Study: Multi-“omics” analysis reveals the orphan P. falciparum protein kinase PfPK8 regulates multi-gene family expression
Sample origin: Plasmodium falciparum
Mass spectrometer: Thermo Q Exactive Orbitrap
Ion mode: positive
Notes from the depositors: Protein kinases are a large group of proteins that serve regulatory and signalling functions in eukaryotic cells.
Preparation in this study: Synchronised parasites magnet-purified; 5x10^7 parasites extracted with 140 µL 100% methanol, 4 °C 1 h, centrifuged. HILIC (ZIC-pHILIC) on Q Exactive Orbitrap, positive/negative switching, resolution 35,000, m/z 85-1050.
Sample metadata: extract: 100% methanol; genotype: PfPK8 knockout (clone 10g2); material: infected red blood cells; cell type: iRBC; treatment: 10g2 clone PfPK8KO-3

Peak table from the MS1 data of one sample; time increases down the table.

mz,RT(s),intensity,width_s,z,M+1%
183.101,515,1.5e5,20,-,-
158.154,516,1.7e5,10,-,-
669.938,516,1.6e5,17,-,-
177.091,518,2.7e5,11,-,-
300.326,518,1.9e5,4,-,-
702.544,518,1.6e5,17,-,-
149.023,519,9.6e5,105,-,-
239.126,519,8.6e5,11,-,-
440.250,519,7.1e5,67,-,-
340.216,519,5.9e5,5,2,39
179.107,519,5.0e5,12,-,-
214.090,519,4.9e5,81,-,-
144.138,519,4.5e5,75,-,-
251.164,519,3.4e5,5,-,-
387.188,519,3.4e5,12,-,-
130.966,519,3.3e5,4,-,-
200.201,519,2.9e5,25,-,-
111.044,519,2.8e5,14,-,-
340.313,519,2.5e5,16,-,-
261.144,519,2.5e5,29,-,-
114.055,519,2.4e5,7,-,-
334.186,519,2.2e5,5,-,-
200.097,519,2.1e5,14,-,-
212.112,519,2.1e5,8,-,-
875.790,519,2.1e5,12,-,-
302.565,519,1.9e5,7,-,-
249.108,519,1.9e5,20,-,-
218.139,519,1.8e5,15,-,-
99.091,519,1.7e5,6,-,-
157.086,519,1.6e5,5,-,-
196.105,519,1.5e5,35,-,-
193.122,519,1.5e5,5,-,-
143.070,519,1.4e5,40,-,-
213.112,519,1.4e5,12,-,-
132.065,520,6.2e5,31,-,-
599.401,520,4.2e5,62,-,-
855.578,520,3.0e5,51,-,-
87.840,520,2.4e5,45,-,-
244.174,520,1.9e5,5,-,-
241.154,520,1.8e5,4,-,-
115.075,520,1.7e5,6,-,-
419.316,520,1.3e5,7,-,-
377.145,521,6.7e5,13,1,25
87.624,522,2.4e5,7,-,-
808.584,522,1.9e5,6,-,-
90.409,522,1.9e5,12,-,-
348.755,522,1.5e5,20,-,-
347.249,522,1.3e5,32,-,-
603.534,523,2.7e5,55,-,-
625.285,523,1.6e5,5,-,-
187.126,524,1.4e5,15,-,-
827.699,524,1.2e5,11,-,-
100.076,525,7.6e5,10,-,-
759.635,525,1.5e5,18,-,-
239.065,526,3.8e5,7,-,-
244.263,526,2.9e5,17,-,-
170.092,526,1.6e5,7,-,-
247.144,528,5.3e5,12,-,-
358.234,528,2.1e5,6,-,-
1004.785,528,2.1e5,12,-,-
540.249,528,1.6e5,15,-,-
260.169,528,1.6e5,17,-,-
290.159,528,1.5e5,7,-,-
88.075,529,1.7e5,6,-,-
206.139,529,1.7e5,19,-,-
111.080,529,1.5e5,6,-,-
298.347,530,2.3e5,26,-,-
239.052,530,1.8e5,7,-,-
329.243,530,1.5e5,26,-,-
130.966,531,3.6e5,7,-,-
300.706,531,1.8e5,7,-,-
113.060,531,1.8e5,6,-,-
199.217,531,1.7e5,15,-,-
277.062,532,1.1e6,54,-,-
279.059,532,1.8e5,9,-,-
356.755,532,1.7e5,13,-,-
239.146,533,6.7e5,7,-,-
239.059,533,4.7e5,9,-,-
239.002,533,2.7e5,10,-,-
814.557,535,2.7e5,25,-,-
87.624,535,2.3e5,15,-,-
802.687,535,2.2e5,10,-,-
194.084,535,1.9e5,18,-,-
265.179,535,1.8e5,12,-,-
239.202,536,4.5e5,14,-,-
370.200,536,2.5e5,15,-,-
300.278,536,2.3e5,13,-,-
239.159,536,2.2e5,5,-,-
146.980,537,4.4e5,91,-,-
279.159,537,3.8e5,72,-,-
217.107,537,3.0e5,71,-,-
239.015,537,2.8e5,5,-,-
87.840,537,2.5e5,18,-,-
90.633,537,2.4e5,20,-,-
274.165,537,2.2e5,5,-,-
189.112,537,2.0e5,8,-,-
980.633,537,1.3e5,21,-,-
409.211,538,3.7e5,35,-,-
260.149,538,2.5e5,21,-,-
581.258,538,2.1e5,12,-,-
